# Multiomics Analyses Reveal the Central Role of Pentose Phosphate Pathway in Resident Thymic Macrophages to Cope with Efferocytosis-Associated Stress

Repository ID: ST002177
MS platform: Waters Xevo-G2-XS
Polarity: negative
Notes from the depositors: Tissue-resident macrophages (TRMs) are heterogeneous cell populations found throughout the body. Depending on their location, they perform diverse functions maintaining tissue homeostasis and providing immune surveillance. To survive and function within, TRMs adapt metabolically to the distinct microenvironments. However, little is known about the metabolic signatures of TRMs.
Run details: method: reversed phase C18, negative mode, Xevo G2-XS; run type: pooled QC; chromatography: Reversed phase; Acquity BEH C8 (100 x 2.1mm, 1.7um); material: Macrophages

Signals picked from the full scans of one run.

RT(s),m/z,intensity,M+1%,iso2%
27,194.951,1.6e3,-,-
32,406.902,1.5e3,-,-
36,196.904,1.2e3,-,-
40,191.019,4.9e4,-,-
44,386.032,1.6e4,-,-
45,291.083,1.8e5,-,-
52,612.797,2.2e5,-,-
52,824.726,1.6e5,-,-
52,930.689,1.3e5,-,-
53,400.868,5.6e5,-,-
53,334.896,2.7e5,-,-
53,162.960,2.2e5,-,-
53,228.932,1.8e5,-,-
53,440.860,1.6e5,-,-
53,268.925,1.6e5,-,-
53,546.825,1.3e5,-,-
53,506.833,9.6e4,-,-
53,367.882,5.7e4,-,-
53,480.854,4.6e4,-,-
53,294.904,4.2e4,-,-
62,180.840,1.7e3,-,-
62,195.905,1.5e3,-,-
63,232.932,1.8e3,-,-
66,177.903,1.3e3,-,-
70,254.919,1.3e3,-,-
82,96.978,1.4e3,-,-
90,267.073,2.2e4,-,-
90,135.031,1.1e4,-,-
90,232.935,2.0e3,-,-
92,250.947,2.0e3,-,-
95,194.906,1.5e4,-,-
95,177.903,1.9e3,-,-
100,172.960,7.7e3,-,-
102,96.977,1.3e3,-,-
105,154.959,5.8e3,-,-
109,195.906,2.2e3,-,-
110,254.918,1.2e3,-,-
111,130.088,1.1e4,-,-
112,194.951,1.3e3,-,-
112,99.926,1.3e3,-,-
123,250.947,1.8e3,-,-
125,259.120,4.0e3,-,-
127,279.102,1.3e4,-,-
127,277.128,5.0e3,-,-
135,250.947,1.8e3,-,-
137,171.102,6.6e3,-,-
141,232.935,2.0e3,-,-
141,95.980,1.7e3,-,-
145,177.055,2.3e4,-,-
147,194.906,1.7e4,-,-
157,177.904,1.9e3,-,-
161,116.929,1.0e4,-,-
171,176.843,3.8e3,-,-
171,180.840,2.6e3,-,-
171,171.140,2.4e3,-,-
171,96.978,2.0e3,-,-
171,95.981,2.0e3,-,-
175,149.995,2.4e3,-,-
182,171.139,1.2e5,-,-
191,180.840,2.5e3,-,-
191,95.981,2.1e3,-,-
192,185.154,2.2e4,-,-
194,149.995,3.0e3,-,-
194,248.079,2.8e3,-,-
198,159.085,1.7e6,-,-
198,449.149,9.3e5,-,-
201,178.842,6.9e3,-,-
202,199.170,2.5e5,-,-
204,176.843,3.6e3,-,-
205,269.211,5.8e3,-,-
211,225.185,3.4e4,-,-
212,213.185,3.1e4,-,-
213,297.242,5.8e3,-,-
223,227.201,6.4e5,12,-
229,297.152,2.0e5,14,-
229,256.235,6.8e3,-,-
231,265.148,2.4e6,-,-
233,253.217,3.7e5,-,-
234,241.217,4.3e5,-,-
238,311.168,7.8e5,13,3
238,279.232,1.3e5,-,-
239,281.247,1.2e4,-,-
241,146.966,1.2e4,-,-
246,256.237,3.0e6,-,-
247,255.234,3.9e6,-,-
248,325.184,8.8e5,14,-
253,374.244,1.8e6,-,-
254,281.248,6.8e5,14,-
258,339.200,6.3e5,16,-
261,269.248,6.5e5,13,-
271,146.966,1.4e4,-,-
274,284.268,3.0e6,10,-
281,146.966,1.2e4,-,-
295,297.280,5.3e4,-,-
296,642.487,1.2e4,-,-
301,94.981,8.4e4,-,-
301,377.272,4.3e4,-,-
303,331.267,8.6e5,-,-
303,333.267,4.3e4,-,-
305,149.994,2.5e4,-,-
307,205.160,3.4e6,-,-
307,332.270,1.7e5,-,-
309,616.471,6.1e4,-,-
309,834.526,4.4e4,-,-
312,265.147,1.4e5,-,-
312,325.184,6.3e4,-,-
313,869.532,5.8e5,-,-
313,722.511,9.2e4,-,-
314,871.552,8.5e4,-,-
315,821.534,4.8e5,-,-
315,764.553,1.5e5,-,-
322,885.548,4.8e6,55,12
325,747.516,4.6e5,-,-
330,822.569,4.0e4,-,-
331,795.550,1.1e5,37,-
331,849.595,2.9e4,-,-
335,821.564,9.2e4,-,-
335,843.549,3.8e4,-,-
346,149.994,6.4e4,-,-
350,135.971,1.1e5,-,-
350,293.179,2.9e4,-,-
351,266.151,1.4e4,-,-
354,325.183,5.2e4,15,-
354,311.168,4.2e4,-,-
354,339.199,3.5e4,-,-
354,297.153,7.7e3,-,-
358,795.571,1.8e4,-,-
358,796.588,1.1e4,-,-
359,118.924,1.7e4,-,-
370,178.842,2.5e4,-,-
370,176.844,1.3e4,-,-
370,116.929,1.1e4,-,-
378,834.529,3.5e4,-,-
378,810.529,2.0e4,-,-
378,162.961,1.1e4,-,-
381,146.966,1.8e4,-,-
383,176.843,3.9e3,-,-
385,253.216,8.2e3,-,-
395,172.962,6.1e3,-,-
395,118.009,3.4e3,-,-
396,194.951,2.6e3,-,-
408,96.977,2.1e3,-,-
411,254.919,2.8e3,-,-
412,406.902,1.9e3,-,-
414,232.935,4.2e3,-,-
417,194.952,3.2e3,-,-
420,95.980,2.3e3,-,-
423,162.960,2.4e3,-,-
431,99.926,1.6e3,-,-
444,99.926,1.5e3,-,-
448,196.904,1.6e3,-,-
450,272.884,1.9e3,-,-
450,95.980,1.7e3,-,-
451,272.882,1.8e3,-,-
454,232.931,2.3e3,-,-
465,194.952,1.6e3,-,-
470,146.966,1.9e3,-,-
474,194.951,1.6e3,-,-
483,254.919,1.3e3,-,-
487,118.993,1.0e3,-,-
502,99.926,1.2e3,-,-
505,194.951,1.5e3,-,-
508,272.882,1.5e3,-,-
509,232.929,2.1e3,-,-
511,406.899,1.2e3,-,-
